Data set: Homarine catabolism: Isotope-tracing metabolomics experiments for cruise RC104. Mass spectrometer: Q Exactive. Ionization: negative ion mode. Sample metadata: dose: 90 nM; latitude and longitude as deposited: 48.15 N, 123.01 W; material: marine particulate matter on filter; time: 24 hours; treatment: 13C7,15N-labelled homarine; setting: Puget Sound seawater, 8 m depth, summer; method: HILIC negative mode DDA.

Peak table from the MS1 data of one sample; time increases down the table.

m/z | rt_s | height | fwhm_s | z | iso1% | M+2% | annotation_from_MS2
79.9560 | 874 | 4.5e5 | 4 | - | - | - |
109.0395 | 874 | 3.9e5 | 20 | - | - | - |
91.0289 | 874 | 2.2e5 | 23 | - | - | - |
148.0506 | 874 | 1.4e5 | 3 | - | - | - |
136.0505 | 874 | 1.4e5 | 5 | - | - | - |
61.0005 | 875 | 7.2e5 | 24 | - | - | - |
107.0350 | 875 | 3.4e5 | 21 | - | - | - |
136.9389 | 875 | 2.3e5 | 14 | - | - | - |
132.0556 | 875 | 2.0e5 | 23 | - | - | - |
62.9961 | 877 | 5.3e6 | 36 | - | - | - |
96.9766 | 877 | 9.7e5 | 15 | - | - | - |
97.2064 | 878 | 2.9e5 | 11 | - | - | - |
314.8769 | 878 | 2.4e5 | 13 | - | - | - |
61.1153 | 878 | 1.8e5 | 10 | - | - | - |
61.0168 | 878 | 1.6e5 | 9 | - | - | - |
96.9733 | 879 | 3.9e5 | 6 | - | - | - |
213.0744 | 879 | 2.3e5 | 218 | - | - | - |
61.0361 | 879 | 2.1e5 | 19 | - | - | - |
174.9366 | 879 | 1.6e5 | 24 | - | - | - |
61.9952 | 880 | 6.7e6 | 32 | - | - | - |
96.9442 | 880 | 5.7e5 | 4 | - | - | - |
96.8697 | 880 | 4.0e5 | 10 | - | - | - |
96.9474 | 880 | 3.7e5 | 8 | - | - | - |
97.0472 | 880 | 3.0e5 | 8 | - | - | - |
96.9461 | 880 | 2.5e5 | 7 | - | - | - |
97.0089 | 880 | 2.5e5 | 16 | - | - | - |
96.8912 | 880 | 1.9e5 | 10 | - | - | - |
96.8706 | 880 | 1.6e5 | 16 | - | - | - |
97.9582 | 881 | 5.3e6 | 16 | - | - | - |
176.9161 | 881 | 1.3e6 | 15 | - | - | - |
96.7124 | 881 | 9.6e5 | 9 | - | - | - |
61.0008 | 881 | 5.6e5 | 11 | - | - | - |
435.9200 | 881 | 5.0e5 | 13 | - | - | - |
100.9588 | 881 | 3.0e5 | 18 | - | - | - |
428.8090 | 881 | 1.8e5 | 18 | - | - | - |
178.9120 | 881 | 1.5e5 | 9 | - | - | - |
96.9588 | 882 | 6.8e8 | 18 | 1 | 0 | 5 |
194.9268 | 882 | 9.7e7 | 16 | 1 | 0 | 9 |
195.9262 | 882 | 1.4e6 | 16 | - | - | - |
214.0809 | 882 | 3.0e5 | 8 | - | - | - |
198.9185 | 882 | 2.5e5 | 8 | - | - | - |
294.8905 | 882 | 2.4e5 | 12 | - | - | - |
505.8558 | 882 | 1.7e5 | 8 | - | - | - |
292.8949 | 883 | 1.4e6 | 10 | - | - | - |
79.9561 | 883 | 1.3e6 | 9 | - | - | - |
330.8418 | 883 | 8.2e5 | 18 | - | - | - |
232.8741 | 883 | 4.8e5 | 25 | - | - | - |
198.9269 | 883 | 1.7e5 | 13 | - | - | - |
61.9981 | 883 | 1.5e5 | 27 | - | - | - |
332.8375 | 883 | 1.4e5 | 13 | - | - | - |
96.9762 | 884 | 1.2e6 | 7 | - | - | - |
84.0078 | 884 | 2.9e5 | 11 | - | - | - |
216.9090 | 885 | 1.2e6 | 21 | - | - | - |
97.2056 | 885 | 1.1e6 | 12 | - | - | - |
96.7129 | 885 | 1.1e6 | 11 | - | - | - |
61.9960 | 885 | 7.4e5 | 29 | - | - | - |
61.1150 | 885 | 5.6e5 | 18 | - | - | - |
97.0477 | 885 | 3.7e5 | 11 | - | - | - |
96.9715 | 885 | 2.7e5 | 14 | - | - | - |
214.0813 | 885 | 2.4e5 | 31 | - | - | - |
216.8964 | 885 | 1.9e5 | 21 | - | - | - |
195.6313 | 885 | 1.7e5 | 15 | - | - | - |
75.0075 | 885 | 1.6e5 | 28 | - | - | - |
96.9421 | 885 | 6.8e5 | 11 | - | - | - |
98.9653 | 885 | 4.8e5 | 5 | - | - | - |
314.8643 | 885 | 3.8e5 | 18 | - | - | - |
96.9744 | 885 | 3.1e5 | 14 | - | - | - |
218.9047 | 885 | 1.4e5 | 21 | - | - | - |
106.0398 | 886 | 3.0e6 | 6 | - | - | - |
83.0238 | 886 | 8.5e5 | 10 | - | - | - |
109.0395 | 886 | 7.3e5 | 6 | - | - | - |
96.9442 | 886 | 4.7e5 | 8 | - | - | - |
61.0363 | 886 | 2.2e5 | 5 | - | - | - |
96.9489 | 888 | 4.1e5 | 11 | - | - | - |
96.9696 | 888 | 3.2e5 | 12 | - | - | - |
81.9519 | 888 | 1.6e5 | 18 | - | - | - |
213.0738 | 889 | 2.5e5 | 12 | - | - | - |
150.0663 | 889 | 1.5e5 | 9 | - | - | - |
131.0352 | 889 | 1.4e5 | 9 | - | - | - |
96.9680 | 890 | 1.4e6 | 26 | - | - | - |
152.9166 | 890 | 5.7e5 | 42 | - | - | - |
123.0552 | 891 | 1.7e5 | 8 | - | - | - |
96.9762 | 893 | 6.6e5 | 4 | - | - | - |
79.9561 | 893 | 4.8e5 | 9 | - | - | - |
98.9655 | 896 | 4.6e5 | 11 | - | - | - |
61.0009 | 897 | 3.6e5 | 8 | - | - | - |
96.7128 | 897 | 3.1e5 | 6 | - | - | - |
88.9868 | 898 | 7.0e5 | 18 | - | - | - |
96.9685 | 906 | 7.0e5 | 43 | - | - | - |
107.0351 | 906 | 5.0e5 | 12 | - | - | - |
145.0510 | 906 | 1.6e5 | 10 | - | - | - |
61.1150 | 906 | 1.2e5 | 6 | - | - | - |
191.0191 | 910 | 3.3e5 | 10 | 1 | 7 | - | Citric acid, C6H8O7 [M-H]-
74.9925 | 915 | 1.2e5 | 16 | - | - | - |
61.9871 | 919 | 1.0e6 | 14 | - | - | - |
94.9793 | 932 | 1.0e6 | 299 | - | - | - |
94.9918 | 932 | 1.7e5 | 31 | - | - | - |
61.9871 | 933 | 1.0e6 | 5 | - | - | - |
214.0810 | 933 | 1.2e5 | 14 | - | - | - |
145.0509 | 935 | 1.3e5 | 7 | 1 | 9 | - |
61.9871 | 937 | 1.1e6 | 20 | - | - | - |
107.0355 | 938 | 1.9e5 | 5 | - | - | - |
214.0808 | 945 | 1.3e5 | 12 | - | - | - |
145.0509 | 953 | 1.9e5 | 25 | 1 | 9 | 10 |
131.0352 | 953 | 1.2e5 | 7 | - | - | - |
214.0804 | 956 | 1.2e5 | 25 | 1 | 16 | - |
74.9925 | 958 | 1.6e5 | 79 | - | - | - |
61.9870 | 968 | 1.1e6 | 32 | - | - | - |
214.0810 | 972 | 1.4e5 | 20 | - | - | - |
61.9953 | 988 | 1.5e6 | 5 | - | - | - |
82.0398 | 994 | 1.3e5 | 36 | - | - | - |
61.9870 | 999 | 1.0e6 | 15 | - | - | - |
74.9925 | 999 | 1.5e5 | 6 | - | - | - |
214.0802 | 1003 | 1.4e5 | 9 | - | - | - |
61.0006 | 1006 | 1.2e5 | 11 | - | - | - |
214.0807 | 1012 | 1.2e5 | 19 | - | - | - |
61.9871 | 1014 | 1.1e6 | 17 | - | - | - |
131.0352 | 1015 | 1.2e5 | 30 | - | - | - |
74.9925 | 1019 | 1.6e5 | 241 | - | - | - |
116.9273 | 1021 | 1.7e5 | 104 | - | - | - |
61.9871 | 1035 | 1.1e6 | 9 | - | - | - |
131.0352 | 1035 | 1.3e5 | 21 | - | - | - |
61.9871 | 1039 | 9.6e5 | 5 | - | - | - |
118.0399 | 1043 | 1.3e5 | 20 | - | - | - |
61.9953 | 1045 | 1.6e6 | 5 | - | - | - |
61.9871 | 1045 | 1.0e6 | 6 | - | - | - |
61.0005 | 1048 | 1.2e5 | 5 | - | - | - |
214.0809 | 1049 | 1.4e5 | 23 | - | - | - |
118.0399 | 1057 | 1.2e5 | 28 | - | - | - |
131.0352 | 1059 | 1.3e5 | 23 | - | - | - |
214.0808 | 1061 | 1.3e5 | 13 | - | - | - |
61.9871 | 1069 | 1.0e6 | 14 | - | - | - |
61.0005 | 1071 | 1.2e5 | 16 | - | - | - |
156.9422 | 1072 | 4.0e5 | 366 | - | - | - |
96.9588 | 1079 | 6.9e5 | 7 | - | - | - |
214.0810 | 1082 | 1.4e5 | 32 | - | - | - |
61.9871 | 1089 | 9.4e5 | 15 | - | - | - |
145.0509 | 1097 | 3.1e5 | 68 | 1 | 8 | 6 |
120.0555 | 1097 | 1.9e5 | 100 | - | - | - |
131.0352 | 1097 | 1.9e5 | 21 | - | - | - |
157.0510 | 1097 | 1.3e5 | 13 | - | - | - |
62.9960 | 1103 | 1.7e6 | 121 | - | - | - |
61.0005 | 1103 | 1.4e5 | 11 | - | - | - |
61.9870 | 1104 | 1.0e6 | 23 | - | - | - |
214.0811 | 1107 | 1.4e5 | 22 | - | - | - |
107.0432 | 1117 | 1.2e5 | 100 | - | - | - |
61.9870 | 1121 | 9.1e5 | 6 | - | - | - |
131.0352 | 1133 | 1.4e5 | 14 | - | - | - |
82.0285 | 1136 | 1.9e5 | 149 | - | - | - |
214.0811 | 1140 | 1.2e5 | 26 | - | - | - |
62.9960 | 1142 | 1.5e6 | 15 | - | - | - |
61.9870 | 1147 | 9.1e5 | 32 | - | - | - |
61.0005 | 1148 | 1.3e5 | 12 | - | - | - |
214.0808 | 1152 | 1.3e5 | 12 | - | - | - |
61.0007 | 1168 | 1.4e5 | 17 | - | - | - |
214.0810 | 1168 | 1.3e5 | 13 | - | - | - |
61.9871 | 1169 | 9.3e5 | 21 | - | - | - |
173.1036 | 1170 | 2.6e5 | 39 | 1 | 8 | - |
131.0352 | 1174 | 1.7e5 | 34 | - | - | - |
68.0129 | 1177 | 2.3e5 | 28 | - | - | - |
82.0398 | 1177 | 1.6e5 | 169 | - | - | - |
107.0238 | 1177 | 1.4e5 | 40 | - | - | - |
214.0809 | 1177 | 1.2e5 | 13 | - | - | - |
61.0005 | 1179 | 1.3e5 | 19 | - | - | - |
61.9954 | 1199 | 1.5e6 | 5 | - | - | - |
61.9871 | 1200 | 7.8e5 | 5 | - | - | - |
214.0809 | 1201 | 1.3e5 | 24 | - | - | - |
61.0005 | 1210 | 1.3e5 | 14 | - | - | - |
107.0238 | 1213 | 1.3e5 | 16 | - | - | - |
61.9871 | 1215 | 8.0e5 | 29 | - | - | - |
96.9588 | 1216 | 2.0e5 | 139 | - | - | - |
214.0810 | 1216 | 1.3e5 | 17 | - | - | - |
131.0352 | 1224 | 1.2e5 | 21 | - | - | - |
61.9871 | 1235 | 8.0e5 | 40 | - | - | - |
61.0006 | 1235 | 1.5e5 | 30 | - | - | - |
61.0008 | 1239 | 1.2e5 | 11 | - | - | - |
61.0005 | 1248 | 1.4e5 | 10 | - | - | - |
214.0808 | 1250 | 1.3e5 | 28 | - | - | - |
74.9925 | 1256 | 1.6e5 | 83 | - | - | - |
94.9793 | 1260 | 8.4e5 | 80 | - | - | - |
131.0352 | 1263 | 1.2e5 | 16 | 1 | 8 | - |
61.0006 | 1281 | 1.4e5 | 26 | - | - | - |
131.0352 | 1297 | 1.3e5 | 35 | - | - | - |
214.0810 | 1298 | 1.3e5 | 16 | - | - | - |
61.9871 | 1317 | 7.7e5 | 22 | - | - | - |
61.0007 | 1317 | 1.4e5 | 7 | - | - | - |
131.0352 | 1319 | 1.4e5 | 17 | - | - | - |
214.0803 | 1321 | 1.4e5 | 36 | - | - | - |
61.9870 | 1333 | 8.9e5 | 20 | - | - | - |
92.0241 | 1333 | 3.5e5 | 34 | - | - | - |
145.0509 | 1333 | 3.0e5 | 13 | - | - | - |
134.0349 | 1333 | 2.3e5 | 41 | - | - | - |
86.0235 | 1333 | 1.8e5 | 44 | - | - | - |
214.0810 | 1333 | 1.6e5 | 34 | - | - | - |
94.9793 | 1336 | 8.4e5 | 117 | - | - | - |
61.0005 | 1336 | 1.6e5 | 12 | - | - | - |
213.0744 | 1338 | 2.3e5 | 518 | - | - | - |
108.0191 | 1338 | 1.3e5 | 39 | - | - | - |
92.0241 | 1343 | 2.9e5 | 9 | - | - | - |
150.0663 | 1343 | 1.7e5 | 50 | - | - | - |
61.0008 | 1345 | 1.3e5 | 14 | - | - | - |
61.0005 | 1350 | 1.5e5 | 13 | - | - | - |
61.9871 | 1351 | 7.6e5 | 17 | - | - | - |
214.0810 | 1359 | 1.3e5 | 11 | 1 | 15 | - |
107.0238 | 1366 | 3.1e5 | 42 | - | - | - |
159.0667 | 1366 | 1.5e5 | 42 | - | - | - |
61.9871 | 1368 | 7.1e5 | 5 | - | - | - |
120.9711 | 1369 | 1.7e5 | 168 | - | - | - |
61.0005 | 1369 | 1.6e5 | 12 | - | - | - |
214.0807 | 1369 | 1.3e5 | 13 | - | - | - |
61.9870 | 1375 | 6.9e5 | 7 | - | - | - |
94.9918 | 1376 | 1.3e6 | 301 | - | - | - |
61.9871 | 1379 | 6.3e5 | 7 | - | - | - |
61.0007 | 1379 | 1.4e5 | 17 | - | - | - |
168.9602 | 1379 | 1.2e5 | 75 | - | - | - |
65.0132 | 1381 | 4.1e5 | 55 | - | - | - |
94.9793 | 1384 | 6.9e5 | 8 | - | - | - |
61.9871 | 1387 | 6.5e5 | 5 | - | - | - |
148.9609 | 1392 | 1.4e5 | 65 | - | - | - |
90.9701 | 1393 | 2.3e6 | 525 | - | - | - |
107.0239 | 1394 | 4.9e5 | 18 | - | - | - |
61.9871 | 1396 | 6.4e5 | 9 | - | - | - |
74.9925 | 1398 | 2.2e5 | 96 | - | - | - |
61.0007 | 1398 | 1.7e5 | 6 | - | - | - |
61.9871 | 1401 | 7.5e5 | 4 | - | - | - |
61.0005 | 1402 | 2.0e5 | 5 | - | - | - |
94.9793 | 1404 | 7.1e5 | 16 | - | - | - |
131.0352 | 1408 | 2.7e5 | 34 | - | - | - |
107.0238 | 1410 | 9.6e5 | 12 | - | - | - |
94.9793 | 1415 | 7.9e5 | 22 | - | - | - |
61.1149 | 1418 | 1.4e5 | 23 | - | - | - |
89.0132 | 1423 | 1.4e5 | 24 | - | - | - |
107.0239 | 1427 | 1.5e6 | 10 | - | - | - |
123.0188 | 1427 | 4.6e5 | 28 | - | - | - |
100.0028 | 1427 | 2.7e5 | 22 | - | - | - |
112.0028 | 1427 | 2.3e5 | 24 | - | - | - |
162.0299 | 1427 | 1.3e5 | 11 | - | - | - |
131.0352 | 1428 | 3.4e5 | 25 | - | - | - |
160.0507 | 1428 | 2.8e5 | 49 | - | - | - |
135.0189 | 1428 | 2.1e5 | 24 | - | - | - |
74.0235 | 1430 | 6.7e5 | 24 | - | - | - |
156.9422 | 1434 | 4.5e5 | 32 | - | - | - |
111.0188 | 1438 | 1.0e6 | 32 | - | - | - |
176.0457 | 1438 | 2.2e5 | 30 | - | - | - |
162.0299 | 1438 | 1.3e5 | 11 | - | - | - |
61.1150 | 1441 | 2.5e5 | 9 | - | - | - |
162.0299 | 1444 | 1.5e5 | 4 | - | - | - |
135.0189 | 1445 | 3.4e5 | 21 | - | - | - |
174.0665 | 1445 | 1.3e5 | 42 | - | - | - |
122.0236 | 1445 | 1.2e5 | 31 | - | - | - |
61.0007 | 1447 | 4.4e5 | 12 | - | - | - |
162.0299 | 1447 | 1.7e5 | 11 | - | - | - |
71.0125 | 1448 | 1.3e5 | 23 | - | - | - |
180.9574 | 1448 | 1.3e5 | 23 | - | - | - |
139.0138 | 1450 | 2.1e5 | 9 | - | - | - |
65.9973 | 1451 | 1.3e6 | 20 | - | - | - |
164.0456 | 1451 | 6.4e5 | 36 | - | - | - |
149.0459 | 1451 | 4.4e5 | 52 | - | - | - |
131.0352 | 1451 | 3.8e5 | 19 | - | - | - |
201.0776 | 1451 | 1.3e5 | 42 | - | - | - |
123.0188 | 1452 | 6.5e5 | 26 | - | - | - |
155.0452 | 1452 | 2.5e5 | 36 | - | - | - |
61.0167 | 1452 | 1.2e5 | 4 | - | - | - |
65.9973 | 1454 | 1.3e6 | 9 | - | - | - |
213.0734 | 1454 | 1.7e5 | 17 | - | - | - |
311.8916 | 1455 | 2.1e5 | 16 | - | - | - |
61.1150 | 1456 | 3.8e5 | 7 | - | - | - |
61.0361 | 1457 | 1.7e5 | 16 | - | - | - |
417.8556 | 1457 | 1.4e5 | 7 | - | - | - |
93.0275 | 1458 | 1.2e5 | 20 | - | - | - |
162.0299 | 1459 | 1.9e5 | 7 | - | - | - |
86.0235 | 1461 | 2.1e6 | 44 | - | - | - |
106.0160 | 1461 | 1.2e5 | 20 | - | - | - |
112.0028 | 1462 | 3.5e5 | 9 | - | - | - |
144.0292 | 1462 | 1.5e5 | 24 | - | - | - |
80.0241 | 1462 | 1.4e5 | 13 | - | - | - |
325.9039 | 1462 | 1.3e5 | 10 | - | - | - |
123.0188 | 1463 | 8.0e5 | 10 | - | - | - |
100.9980 | 1463 | 4.0e5 | 8 | - | - | - |
131.0352 | 1463 | 3.8e5 | 33 | - | - | - |
397.8593 | 1463 | 2.2e5 | 17 | - | - | - |
102.9886 | 1463 | 2.1e5 | 36 | - | - | - |
364.8735 | 1463 | 1.8e5 | 11 | - | - | - |
68.0129 | 1464 | 7.5e6 | 48 | - | - | - |
82.0286 | 1464 | 1.6e6 | 58 | 1 | 5 | - |
65.9973 | 1464 | 1.5e6 | 6 | - | - | - |
71.0126 | 1464 | 1.4e5 | 15 | - | - | - |
109.0144 | 1464 | 1.4e5 | 11 | - | - | - |
685.7894 | 1464 | 1.4e5 | 5 | - | - | - |
103.0024 | 1464 | 1.3e5 | 9 | - | - | - |
250.9396 | 1466 | 3.3e5 | 48 | - | - | - |
547.8282 | 1466 | 1.7e5 | 31 | - | - | - |
61.0358 | 1466 | 1.2e5 | 27 | - | - | - |
368.8842 | 1466 | 4.3e5 | 34 | - | - | - |
86.0235 | 1467 | 1.9e6 | 12 | - | - | - |
135.0189 | 1468 | 4.3e5 | 29 | - | - | - |
176.0458 | 1468 | 2.7e5 | 50 | - | - | - |
343.8965 | 1469 | 2.9e5 | 34 | - | - | - |
293.9197 | 1469 | 2.2e5 | 33 | - | - | - |
557.8414 | 1470 | 1.5e5 | 26 | - | - | - |
666.7820 | 1470 | 1.5e5 | 23 | - | - | - |
258.9095 | 1470 | 1.3e5 | 4 | - | - | - |
61.0005 | 1470 | 5.8e5 | 15 | - | - | - |
614.8007 | 1470 | 1.8e5 | 27 | - | - | - |
146.9787 | 1470 | 1.7e5 | 28 | - | - | - |
480.8531 | 1471 | 2.4e5 | 28 | - | - | - |
228.9574 | 1471 | 2.0e5 | 26 | - | - | - |
652.7896 | 1472 | 4.9e5 | 31 | - | - | - |
167.0566 | 1472 | 2.0e5 | 14 | - | - | - |
206.9494 | 1473 | 9.4e5 | 31 | - | - | - |
100.9980 | 1473 | 7.4e5 | 4 | - | - | - |
526.8284 | 1473 | 5.5e5 | 30 | - | - | - |
402.8834 | 1473 | 3.2e5 | 31 | - | - | - |
643.7971 | 1473 | 2.2e5 | 28 | - | - | - |
546.8504 | 1473 | 2.0e5 | 38 | - | - | - |
719.2631 | 1473 | 1.5e5 | 24 | - | - | - |
184.9673 | 1474 | 3.3e6 | 38 | - | - | - |
140.9771 | 1474 | 1.2e6 | 38 | - | - | - |
312.9143 | 1474 | 8.5e5 | 29 | - | - | - |
348.8880 | 1474 | 5.2e5 | 24 | - | - | - |
336.8950 | 1474 | 4.2e5 | 23 | - | - | - |
462.8686 | 1474 | 3.7e5 | 34 | - | - | - |
526.8413 | 1474 | 3.4e5 | 32 | - | - | - |
613.2980 | 1474 | 2.9e5 | 11 | - | - | - |
707.7699 | 1474 | 2.4e5 | 19 | - | - | - |
420.8774 | 1474 | 1.9e5 | 27 | - | - | - |
694.8063 | 1474 | 1.8e5 | 27 | - | - | - |
325.9040 | 1474 | 1.6e5 | 14 | - | - | - |
191.9496 | 1474 | 1.5e5 | 35 | - | - | - |
342.3896 | 1474 | 1.4e5 | 32 | - | - | - |
454.3520 | 1474 | 1.2e5 | 29 | - | - | - |
272.9218 | 1475 | 3.0e6 | 46 | - | - | - |
368.3837 | 1475 | 8.3e5 | 27 | - | - | - |
749.7610 | 1475 | 2.0e5 | 15 | - | - | - |
420.8643 | 1475 | 1.7e5 | 29 | - | - | - |
99.0053 | 1475 | 1.5e5 | 36 | - | - | - |
724.7726 | 1475 | 1.5e5 | 14 | - | - | - |
389.8769 | 1476 | 7.8e5 | 35 | - | - | - |
685.7743 | 1476 | 6.8e5 | 25 | - | - | - |
123.0188 | 1476 | 6.5e5 | 7 | - | - | - |
568.8326 | 1476 | 4.0e5 | 33 | - | - | - |
674.7965 | 1476 | 2.2e5 | 16 | - | - | - |
375.3755 | 1476 | 2.0e5 | 24 | - | - | - |
106.0160 | 1476 | 1.7e5 | 18 | - | - | - |
450.8418 | 1476 | 1.6e5 | 27 | - | - | - |
378.8860 | 1477 | 8.4e5 | 38 | - | - | - |
401.3696 | 1477 | 7.8e5 | 33 | - | - | - |
100.0004 | 1477 | 6.2e5 | 39 | - | - | - |
71.9816 | 1477 | 5.2e5 | 39 | - | - | - |
295.4053 | 1477 | 3.6e5 | 37 | - | - | - |
199.9547 | 1477 | 2.9e5 | 40 | - | - | - |
349.8833 | 1477 | 2.7e5 | 36 | - | - | - |
473.8593 | 1477 | 2.7e5 | 23 | - | - | - |
442.8650 | 1477 | 2.1e5 | 20 | - | - | - |
663.8063 | 1477 | 2.1e5 | 14 | - | - | - |
696.7794 | 1477 | 1.7e5 | 27 | - | - | - |
844.7207 | 1477 | 1.7e5 | 18 | - | - | - |
719.7643 | 1477 | 1.7e5 | 16 | - | - | - |
315.4017 | 1477 | 1.6e5 | 19 | - | - | - |
685.7890 | 1477 | 1.6e5 | 23 | - | - | - |
271.9378 | 1477 | 1.4e5 | 20 | - | - | - |
305.9197 | 1477 | 1.4e5 | 26 | - | - | - |
117.0293 | 1477 | 1.3e5 | 10 | - | - | - |
400.8678 | 1478 | 2.6e7 | 40 | - | - | - |
294.9036 | 1478 | 2.5e7 | 44 | - | - | - |
144.9745 | 1478 | 1.0e7 | 40 | - | - | - |
347.8858 | 1478 | 1.0e7 | 37 | - | - | - |
612.7965 | 1478 | 5.5e6 | 35 | 1 | 8 | - |
484.8503 | 1478 | 2.5e6 | 38 | 1 | 9 | - |
546.8248 | 1478 | 2.2e6 | 39 | - | - | - |
440.8862 | 1478 | 8.3e5 | 38 | - | - | - |
632.7927 | 1478 | 6.8e5 | 25 | - | - | - |
431.8680 | 1478 | 4.7e5 | 25 | - | - | - |
791.7385 | 1478 | 4.0e5 | 12 | - | - | - |
441.8638 | 1478 | 3.5e5 | 40 | - | - | - |
507.8355 | 1478 | 3.5e5 | 33 | - | - | - |
621.8146 | 1478 | 3.2e5 | 25 | - | - | - |
601.8054 | 1478 | 3.1e5 | 15 | - | - | - |
579.8239 | 1478 | 2.7e5 | 18 | - | - | - |
205.9654 | 1478 | 2.3e5 | 29 | - | - | - |
683.4393 | 1478 | 2.3e5 | 22 | - | - | - |
877.7072 | 1478 | 2.0e5 | 16 | - | - | - |
270.9288 | 1478 | 2.0e5 | 24 | - | - | - |
666.2808 | 1478 | 1.9e5 | 29 | - | - | - |
633.2944 | 1478 | 1.5e5 | 25 | - | - | - |
686.2768 | 1478 | 1.4e5 | 23 | - | - | - |
115.9716 | 1478 | 1.4e5 | 20 | - | - | - |
334.8963 | 1479 | 2.0e7 | 43 | 1 | 3 | 2 |
824.7255 | 1479 | 2.6e6 | 34 | 1 | 13 | 7 |
65.9973 | 1479 | 1.5e6 | 15 | - | - | - |
453.8502 | 1479 | 8.2e5 | 27 | - | - | - |
590.8147 | 1479 | 6.1e5 | 34 | - | - | - |
654.7879 | 1479 | 4.7e5 | 29 | 1 | 24 | - |
237.9320 | 1479 | 2.6e5 | 33 | - | - | - |
758.7536 | 1479 | 2.4e5 | 25 | - | - | - |
204.9701 | 1479 | 2.0e5 | 38 | - | - | - |
183.9833 | 1479 | 1.6e5 | 29 | - | - | - |
718.7612 | 1480 | 1.5e6 | 33 | - | - | - |
665.7790 | 1480 | 1.2e6 | 27 | - | - | - |
738.7568 | 1480 | 5.3e5 | 29 | 1 | 30 | - |
